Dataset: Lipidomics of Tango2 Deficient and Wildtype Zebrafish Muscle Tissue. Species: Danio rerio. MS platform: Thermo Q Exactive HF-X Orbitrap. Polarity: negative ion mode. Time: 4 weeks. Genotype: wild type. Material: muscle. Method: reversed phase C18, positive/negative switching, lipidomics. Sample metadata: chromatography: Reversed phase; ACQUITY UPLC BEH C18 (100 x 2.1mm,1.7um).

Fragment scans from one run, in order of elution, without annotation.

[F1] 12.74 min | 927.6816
94.922	5
112.985	100
339.701	6
346.085	6
701.542	10
763.440	7

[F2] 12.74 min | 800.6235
78.958	100
168.043	59
169.046	5

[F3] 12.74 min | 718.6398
60.943	50
78.958	20
148.965	18
221.817	17
255.233	100
301.704	53
682.636	26

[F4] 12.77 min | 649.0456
60.942	4
213.014	5
237.224	4
347.014	3
390.375	3
391.378	12
392.382	8
435.023	21
629.043	3
649.047	100

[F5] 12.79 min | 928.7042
78.958	12
112.985	22
158.933	7
168.117	6
267.233	25
281.249	100
295.264	9
379.360	25
393.375	9
868.697	7

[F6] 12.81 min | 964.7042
96.959	41
285.261	34
301.216	21
329.249	94
367.361	69
395.388	24
702.297	22
869.690	16
931.943	17
964.708	100

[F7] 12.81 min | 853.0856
60.947	23
78.958	38
89.023	21
101.024	16
168.043	21
213.015	19
279.234	100
281.249	55
393.375	33
853.090	97

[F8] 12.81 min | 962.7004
96.959	75
170.164	5
649.514	5
702.278	8
962.699	100

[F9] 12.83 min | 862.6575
60.946	100
60.950	59
213.014	81
665.765	53
682.035	48
702.985	58

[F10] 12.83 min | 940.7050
78.958	13
265.225	7
277.217	100
277.245	9
279.236	22
305.249	90
367.358	34
395.389	37
641.266	10
702.156	9

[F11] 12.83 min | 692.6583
60.948	28
281.248	100
378.376	47
379.359	71
390.376	34
404.390	33
420.386	43
422.401	93
434.399	68
692.659	38

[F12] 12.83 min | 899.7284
71.013	8
78.958	100
89.024	8
128.840	6
168.043	69
299.734	6
382.409	6
563.023	7
702.869	13
839.703	40

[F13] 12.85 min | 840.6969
59.013	100
60.948	20
71.013	40
78.958	49
89.023	78
101.023	38
113.023	19
119.034	23
168.043	19
840.702	12

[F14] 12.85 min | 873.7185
60.946	13
61.987	100
78.958	79
89.023	13
168.043	81
301.704	16
533.813	6
701.415	10
795.257	6
813.686	45

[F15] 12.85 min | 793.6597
60.944	7
97.065	11
123.081	5
125.096	100
169.086	5
187.097	18
243.124	8
261.135	8
283.264	54
527.392	10

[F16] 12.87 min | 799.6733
60.946	5
78.958	100
168.043	74
301.704	6
799.669	32

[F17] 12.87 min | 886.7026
71.013	69
78.958	70
89.023	100
101.023	48
113.023	40
117.840	21
168.043	36
196.834	21
241.011	24
263.095	21

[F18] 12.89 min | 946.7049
96.959	72
241.001	4
288.019	3
301.710	7
506.671	3
610.802	4
708.546	10
946.704	100

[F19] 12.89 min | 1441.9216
152.995	48
277.218	100
278.219	4
279.233	34
413.210	21
415.223	6
431.219	7
691.443	6
702.009	4

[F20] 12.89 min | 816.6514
60.946	6
78.958	22
152.995	6
168.042	8
241.217	11
255.233	100
281.249	5
283.265	9
311.297	5
353.343	37

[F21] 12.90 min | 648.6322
60.942	18
239.238	22
301.703	20
347.332	25
390.375	100
392.390	36
435.023	67
600.611	24
616.605	17
648.633	63

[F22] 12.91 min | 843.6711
60.947	14
78.958	22
168.043	12
267.233	47
268.238	27
281.249	100
282.252	57
353.344	27
354.346	22
367.359	11

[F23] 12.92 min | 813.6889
78.958	100
168.043	70
813.687	31

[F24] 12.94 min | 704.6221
60.947	72
78.958	100
239.241	46
255.234	39
375.233	54
376.240	41
392.388	79
417.363	38
536.898	32
658.616	38

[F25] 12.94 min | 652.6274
60.945	11
253.253	17
280.264	9
296.297	7
309.318	39
314.308	11
337.312	11
355.322	12
380.354	13
652.628	100

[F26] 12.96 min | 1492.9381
152.995	88
277.218	100
278.221	25
279.234	52
280.234	13
413.213	23
414.212	8
415.225	8
431.219	8
709.471	9

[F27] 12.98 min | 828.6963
59.013	100
60.949	12
71.013	38
89.023	76
101.023	38
113.023	23
119.034	18
179.055	8
281.250	12
702.850	11

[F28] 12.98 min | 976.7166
96.959	76
154.157	5
197.949	5
304.350	5
702.444	13
888.449	5
976.714	100

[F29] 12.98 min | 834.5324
60.948	8
78.958	28
152.995	47
283.265	100
327.235	9
419.255	17
437.270	8
702.112	4

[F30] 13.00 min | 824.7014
59.013	100
60.951	11
71.013	46
89.023	94
101.024	41
113.024	23
119.034	24
392.393	9
662.641	11
708.645	16

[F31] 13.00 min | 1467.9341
152.995	59
277.218	100
278.219	6
279.234	21
303.231	11
305.249	15
413.210	23
415.223	5
431.221	9
719.473	5

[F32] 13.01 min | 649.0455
60.944	2
213.016	2
347.012	3
367.021	1
387.026	2
392.394	2
435.024	18
436.037	1
629.038	3
649.047	100

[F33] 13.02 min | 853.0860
60.946	6
60.949	5
78.958	8
89.024	5
213.015	13
277.219	8
301.716	7
305.250	9
337.313	8
853.088	100

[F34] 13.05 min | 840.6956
59.013	100
60.949	25
71.013	53
78.958	28
89.023	100
101.024	52
113.023	17
119.034	35
660.628	18
702.118	18

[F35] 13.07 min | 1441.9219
152.995	57
275.201	6
277.218	100
279.233	43
281.247	5
413.212	18
415.223	8
431.222	8
691.439	6
693.457	6

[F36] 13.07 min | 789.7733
60.945	11
60.948	13
78.958	25
152.995	38
281.250	18
282.253	13
283.266	63
284.268	29
771.761	19
789.771	100

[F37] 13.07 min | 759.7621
60.946	5
60.949	5
61.987	4
103.919	4
125.873	16
141.867	4
142.875	19
312.301	4
702.036	5
759.761	100

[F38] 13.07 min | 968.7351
78.958	7
96.959	5
97.011	5
255.231	5
281.249	100
419.391	35
908.714	5

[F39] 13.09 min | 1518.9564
152.995	83
277.218	100
278.222	27
279.230	22
280.234	12
303.232	9
305.246	23
327.232	8
413.208	26
702.676	10

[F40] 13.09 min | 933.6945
145.087	10
255.234	13
279.059	10
281.250	100
281.283	16
282.252	34
393.372	15
394.380	21
624.200	13
702.349	15

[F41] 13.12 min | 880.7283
71.013	58
89.023	100
101.024	48
113.024	21
119.034	34
255.233	56
280.265	14
367.358	22
700.661	16
703.622	14

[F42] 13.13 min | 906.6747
78.958	8
168.042	6
281.249	100
367.359	31
702.014	5

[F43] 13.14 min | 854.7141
60.945	8
71.013	19
78.958	100
89.023	39
101.024	18
119.034	13
168.043	53
279.233	9
281.250	15
854.721	30

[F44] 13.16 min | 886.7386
71.013	51
78.958	12
89.023	100
101.024	47
113.024	26
119.034	39
365.383	12
396.772	11
466.429	52
702.291	19

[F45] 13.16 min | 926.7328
71.013	52
89.023	100
101.024	50
119.035	41
158.883	21
700.656	35
759.370	24
795.750	26

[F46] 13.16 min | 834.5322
60.944	6
78.958	33
152.995	44
255.236	4
283.265	100
327.234	8
419.256	15
437.267	8
701.682	6

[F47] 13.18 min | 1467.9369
152.995	67
215.128	33
253.216	7
277.218	100
279.233	56
281.246	9
301.215	8
413.211	21
415.224	8
431.218	9

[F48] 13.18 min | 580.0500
60.948	2
367.036	8
471.025	1
491.046	1
540.040	1
559.038	2
560.044	2
580.050	100

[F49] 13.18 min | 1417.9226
152.995	68
153.008	9
253.217	48
277.218	100
279.233	55
413.208	21
415.222	12
538.422	9
702.495	8
922.216	8

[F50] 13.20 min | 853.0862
60.946	14
78.958	100
105.071	6
168.043	75
348.038	7
618.825	6
701.656	8
853.099	35

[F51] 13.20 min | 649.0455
60.948	4
213.014	3
251.239	3
277.255	3
349.347	3
378.373	9
392.390	8
435.023	18
629.039	5
649.046	100

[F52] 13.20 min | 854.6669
71.013	46
78.958	68
89.023	100
101.024	48
113.024	21
119.034	24
168.043	31
281.249	77
393.373	30
674.646	16

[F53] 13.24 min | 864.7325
60.947	100
77.874	34
101.023	38
109.972	38
139.854	38
214.018	42
230.259	43
472.949	43
661.763	40
833.546	41

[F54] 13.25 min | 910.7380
71.013	37
89.023	100
101.024	48
113.024	23
119.035	22
161.045	13
232.170	9
234.219	9
702.362	24

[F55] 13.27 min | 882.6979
78.958	8
168.044	5
279.233	100
281.249	24
301.706	7
393.374	7
395.391	33
702.191	5

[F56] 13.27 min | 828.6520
60.948	7
78.958	100
140.011	5
168.043	58
169.046	5
281.249	70
367.359	20
702.811	4

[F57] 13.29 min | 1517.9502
152.995	100
253.215	17
277.218	89
279.233	76
281.249	12
305.247	11
413.209	17
415.225	12
701.953	11
1517.950	11

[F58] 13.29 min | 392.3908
57.034	3
216.223	2
216.250	3
349.348	4
352.996	1
365.380	5
368.012	1
372.003	1
372.992	1
392.391	100

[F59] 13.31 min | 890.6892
104.081	31
117.899	33
255.233	100
702.189	75

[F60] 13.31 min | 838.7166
59.013	100
60.947	10
71.013	43
85.029	9
89.023	94
101.023	44
113.024	24
119.034	26
152.995	9
283.265	12

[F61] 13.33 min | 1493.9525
152.995	72
277.218	100
279.233	66
281.249	19
327.230	9
413.210	25
415.224	15
431.219	11
433.237	6
702.182	6

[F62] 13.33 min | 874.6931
60.951	100
60.955	83
78.958	58
126.105	40
300.302	37
386.365	39
513.000	40
627.082	42
709.226	63
709.372	89

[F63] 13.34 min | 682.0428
60.943	7
143.011	19
213.014	37
229.008	6
239.012	6
453.034	100
650.050	9
682.043	53

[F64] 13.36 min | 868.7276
60.946	16
60.950	13
71.013	55
78.958	21
89.023	100
101.023	41
113.023	17
119.034	32
688.658	17
702.299	17

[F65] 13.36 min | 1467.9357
152.995	69
253.218	17
255.233	7
277.218	100
278.219	10
279.233	48
281.246	11
301.708	13
413.210	17
709.490	12

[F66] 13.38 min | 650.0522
60.947	7
213.014	10
237.223	8
349.351	6
350.352	7
392.390	17
393.394	31
435.023	8
436.026	5
650.051	100

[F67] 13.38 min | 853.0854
60.903	20
78.958	10
213.014	19
215.115	100
241.019	8
272.992	9
423.327	9
505.753	8
670.803	10
853.091	98

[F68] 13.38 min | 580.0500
60.948	1
301.705	1
367.035	8
491.047	1
511.053	1
532.579	1
540.034	1
559.039	2
560.041	2
580.050	100

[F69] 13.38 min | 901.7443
78.958	100
89.024	9
168.042	81
274.198	8
304.801	8
403.667	9
708.876	11
708.994	19
785.471	10
841.720	58

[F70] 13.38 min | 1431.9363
152.995	90
172.896	8
265.215	17
267.231	20
277.218	100
279.234	59
281.248	12
413.210	20
431.219	8
592.591	9

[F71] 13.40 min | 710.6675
60.948	86
232.146	46
337.349	50
701.965	100
710.665	66

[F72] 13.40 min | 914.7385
89.023	100
134.034	85
281.752	63
393.378	79
516.383	76

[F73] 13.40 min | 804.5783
60.944	22
78.958	13
255.233	68
281.249	100
301.042	9
632.605	8
701.852	16
719.384	10
761.374	8
795.862	8

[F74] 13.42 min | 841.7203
59.013	5
60.951	10
60.954	5
78.958	100
168.043	64
219.826	4
299.978	5
468.182	4
708.697	8
841.716	31

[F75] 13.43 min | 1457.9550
152.995	100
265.215	11
267.232	12
277.218	100
279.231	42
305.245	13
413.208	12
540.893	12
610.773	11
708.925	27

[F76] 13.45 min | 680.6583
60.948	25
213.014	15
253.254	24
280.264	14
314.306	18
337.349	41
383.353	16
408.386	17
452.039	54
680.659	100

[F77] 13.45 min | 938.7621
78.958	22
213.898	8
253.218	55
255.234	22
281.249	100
368.365	7
397.399	7
426.835	7
493.921	7
702.465	10

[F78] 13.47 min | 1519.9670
152.995	97
277.218	79
279.233	100
281.247	13
303.231	12
305.247	22
327.231	12
413.210	19
415.224	22
709.820	13

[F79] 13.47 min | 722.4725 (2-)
152.995	32
277.218	97
278.221	17
279.233	100
280.237	13
281.249	49
282.252	7
413.211	12
415.227	8

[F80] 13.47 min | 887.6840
78.958	31
168.043	21
169.954	26
255.234	81
367.359	100
696.309	24
701.567	26
701.705	22

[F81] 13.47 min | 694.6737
60.942	63
60.946	55
267.234	100
394.405	41
395.391	74
410.398	42
436.417	65
438.433	87
450.433	73
694.668	82

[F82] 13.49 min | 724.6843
60.949	66
78.958	47
152.996	59
277.218	64
279.233	68
281.248	91
365.380	100
411.384	81
702.946	56
724.678	89

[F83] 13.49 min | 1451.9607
152.995	54
238.968	19
277.217	91
279.234	100
281.246	38
301.708	32
413.210	16
709.127	27
837.477	14
1451.980	28

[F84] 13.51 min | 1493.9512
152.995	88
253.216	8
277.218	100
279.233	79
281.249	20
305.248	6
413.208	24
415.223	11
431.220	8
695.461	7

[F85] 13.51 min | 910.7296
78.958	6
168.043	4
255.232	7
281.249	100
421.406	27

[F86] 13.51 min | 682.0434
60.946	6
92.995	6
143.011	24
213.014	41
229.010	5
239.012	8
453.034	100
650.055	11
682.042	48

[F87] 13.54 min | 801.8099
60.950	14
78.958	8
531.503	5
595.063	5
701.610	7
801.811	100

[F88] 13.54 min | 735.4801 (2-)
152.995	39
277.218	100
278.221	13
279.233	87
280.238	14
281.249	39
305.249	51
307.265	12
413.211	11
415.224	8

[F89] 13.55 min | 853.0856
60.947	18
71.013	21
89.023	44
92.045	8
101.024	25
119.034	8
213.015	18
253.104	8
853.092	100

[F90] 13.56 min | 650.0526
60.904	5
213.015	20
215.117	35
328.014	3
368.026	4
385.325	3
392.392	4
435.024	11
436.028	10
650.051	100

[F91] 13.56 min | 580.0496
60.951	1
301.705	1
367.035	10
452.021	1
471.026	1
491.045	2
540.039	1
559.036	2
560.044	2
580.050	100

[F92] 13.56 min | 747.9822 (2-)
152.995	56
277.218	57
279.233	100
280.236	18
281.249	69
282.252	10
283.268	30
305.249	12
327.234	18
415.224	11

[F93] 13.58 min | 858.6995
60.944	6
78.958	7
255.233	100
283.267	5
367.358	8
395.390	30
702.511	5

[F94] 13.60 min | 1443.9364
152.995	76
253.216	10
277.218	100
279.234	53
281.248	18
413.211	27
415.224	11
431.224	6
691.441	8
702.633	7

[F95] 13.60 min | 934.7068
101.054	6
117.988	5
168.043	7
215.978	5
263.719	5
281.249	100
395.389	32
472.026	5
504.593	5
702.929	10

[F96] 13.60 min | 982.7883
78.958	7
152.994	4
255.233	4
281.249	100
283.265	32
708.529	6

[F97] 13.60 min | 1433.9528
152.995	100
265.217	26
267.231	33
277.217	98
279.233	96
281.246	34
301.710	23
413.209	33
431.226	14
708.569	33

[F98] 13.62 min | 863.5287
60.947	43
60.950	70
213.014	79
478.485	38
703.346	100
716.052	40

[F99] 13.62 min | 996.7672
97.011	16
223.759	14
279.233	100
281.249	32
449.438	28
470.758	13
484.308	12
492.265	13
710.654	31

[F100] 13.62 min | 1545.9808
152.996	99
277.216	20
279.233	100
280.236	13
281.248	52
305.247	15
327.231	19
415.223	17
459.498	12
702.920	18

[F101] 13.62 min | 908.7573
71.013	24
89.023	47
101.023	17
113.024	13
121.121	10
152.995	10
199.206	9
214.974	37
215.000	100
255.235	15

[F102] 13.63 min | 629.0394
60.948	2
60.952	1
214.961	1
214.981	19
416.029	1
609.034	2
629.039	100

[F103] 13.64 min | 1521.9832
152.995	84
277.218	38
279.233	100
281.250	15
305.249	22
307.262	12
327.231	8
413.208	9
415.227	26
433.236	8

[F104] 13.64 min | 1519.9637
152.995	100
277.218	70
279.234	93
280.236	13
281.248	23
301.659	16
305.247	19
327.233	10
413.209	10
415.225	19

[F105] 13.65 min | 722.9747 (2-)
152.995	35
277.218	100
278.222	15
279.234	88
280.237	16
281.249	60
282.251	13
283.262	5
413.210	9
415.223	6

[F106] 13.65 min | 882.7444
71.013	16
78.958	16
89.024	38
101.023	15
113.024	7
119.034	10
168.043	9
281.249	100
421.407	29
702.676	6

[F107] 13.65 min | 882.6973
71.013	13
78.958	13
89.023	33
101.023	15
113.024	6
119.034	10
168.043	8
281.249	100
421.406	28
702.203	7

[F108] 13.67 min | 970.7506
78.958	9
107.921	5
168.043	6
279.233	100
281.249	31
421.406	9
423.419	30
483.878	6
709.082	9
709.217	11

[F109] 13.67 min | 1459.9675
152.995	100
267.232	28
277.218	78
279.233	73
281.248	18
305.249	17
413.215	27
415.226	21
522.654	13
703.005	23

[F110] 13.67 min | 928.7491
71.013	59
86.904	32
89.023	100
101.023	58
119.035	32
288.751	31
702.882	64

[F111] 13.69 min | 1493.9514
152.995	83
253.216	10
277.218	100
279.233	77
281.248	26
305.247	13
413.208	17
415.226	12
702.505	11
1493.961	14

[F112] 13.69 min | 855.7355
60.950	6
78.958	100
168.043	70
281.252	6
855.736	26

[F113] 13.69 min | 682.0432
60.944	8
143.011	18
213.014	37
229.010	5
453.033	100
650.060	13
682.044	54

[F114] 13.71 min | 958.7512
109.919	5
232.978	5
255.234	14
269.250	6
281.249	100
356.162	5
409.405	31
434.105	6
702.174	8
898.723	6

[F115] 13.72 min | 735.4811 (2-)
152.995	42
277.218	84
279.233	100
280.237	12
281.249	66
303.233	17
305.249	38
307.265	11
413.212	12
415.226	11

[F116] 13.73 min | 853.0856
60.903	10
182.963	3
195.784	3
213.015	10
215.124	56
241.803	4
570.669	4
788.605	4
853.089	100

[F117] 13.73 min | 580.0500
60.946	1
60.949	1
347.033	1
367.036	8
471.028	1
491.048	2
511.048	1
559.037	2
560.044	2
580.050	100

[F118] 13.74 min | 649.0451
60.949	3
213.015	4
347.012	2
367.018	3
387.022	2
392.390	2
435.022	18
580.051	2
629.037	3
649.046	100
